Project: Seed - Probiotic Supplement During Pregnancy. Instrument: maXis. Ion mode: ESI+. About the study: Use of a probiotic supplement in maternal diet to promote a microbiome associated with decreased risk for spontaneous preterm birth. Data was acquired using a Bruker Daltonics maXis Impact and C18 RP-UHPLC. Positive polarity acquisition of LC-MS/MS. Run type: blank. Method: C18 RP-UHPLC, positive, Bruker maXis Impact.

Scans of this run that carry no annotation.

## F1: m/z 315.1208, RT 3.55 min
105.0332   40; 149.0602   100; 150.0627   15; 186.9190   4

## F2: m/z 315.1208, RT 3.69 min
105.0331   41; 106.0325   3; 149.0595   100; 150.0621   14

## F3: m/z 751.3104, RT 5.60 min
337.1056   11; 437.1346   5; 437.1924   100; 438.1946   21

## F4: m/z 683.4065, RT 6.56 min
133.0849   9; 337.1083   7; 338.1131   5; 366.1412   6; 683.4080   100

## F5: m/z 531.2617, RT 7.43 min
375.1707   15; 376.1755   6; 431.2385   5; 531.2624   100

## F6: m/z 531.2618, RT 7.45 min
263.0434   3; 319.1115   8; 375.1728   17; 376.1778   5; 431.2270   3;
531.2596   100

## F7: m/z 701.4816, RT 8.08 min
184.0747   13; 701.4811   100

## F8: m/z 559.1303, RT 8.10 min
225.0622   4; 281.0483   3; 358.0630   3; 559.1306   100

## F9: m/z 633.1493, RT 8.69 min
149.0462   1; 223.0673   2; 226.0317   1; 227.0389   1; 267.0001   2;
267.9946   1; 281.0532   1; 285.0108   1; 297.0814   1; 299.0606   1;
300.0648   2; 301.0615   1; 342.0251   1; 343.0139   1; 355.0699   2;
356.0720   2; 357.0662   4; 358.0740   1; 371.0962   1; 372.0988   1;
373.0974   1; 633.1494   100

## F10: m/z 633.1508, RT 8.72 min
223.0652   4; 225.0424   4; 281.0496   4; 282.0529   4; 287.0139   2;
299.0607   2; 300.0612   3; 355.0763   2; 357.0677   4; 358.0740   2;
633.1494   100

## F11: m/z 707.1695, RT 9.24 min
149.0460   1; 184.0729   1; 223.0638   3; 224.0605   2; 225.0436   1;
267.0013   2; 268.0009   1; 268.9988   1; 281.0482   1; 282.0463   1;
283.0475   1; 284.8116   1; 287.0070   1; 299.0625   2; 301.0625   1;
341.0186   1; 343.0176   1; 355.0689   3; 356.0714   2; 357.0674   5;
358.0658   1; 359.0663   1; 361.0239   1; 365.1366   1; 371.1035   1;
373.1025   1; 431.0878   1; 707.1696   100

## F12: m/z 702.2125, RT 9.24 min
73.0450   9; 149.0452   15; 184.0694   11; 207.0328   13; 223.0633   46;
224.0630   8; 225.0441   13; 267.0005   21; 281.0500   40; 282.0491   9;
285.0096   18; 286.0105   9; 297.0815   12; 299.0634   31; 300.0626   7;
339.2882   13; 341.0191   36; 342.0199   14; 343.0156   8; 355.0704   100;
356.0692   37; 357.0669   15; 359.0288   20; 360.0298   11; 371.1021   19;
372.1049   10; 429.0909   19; 430.0876   10
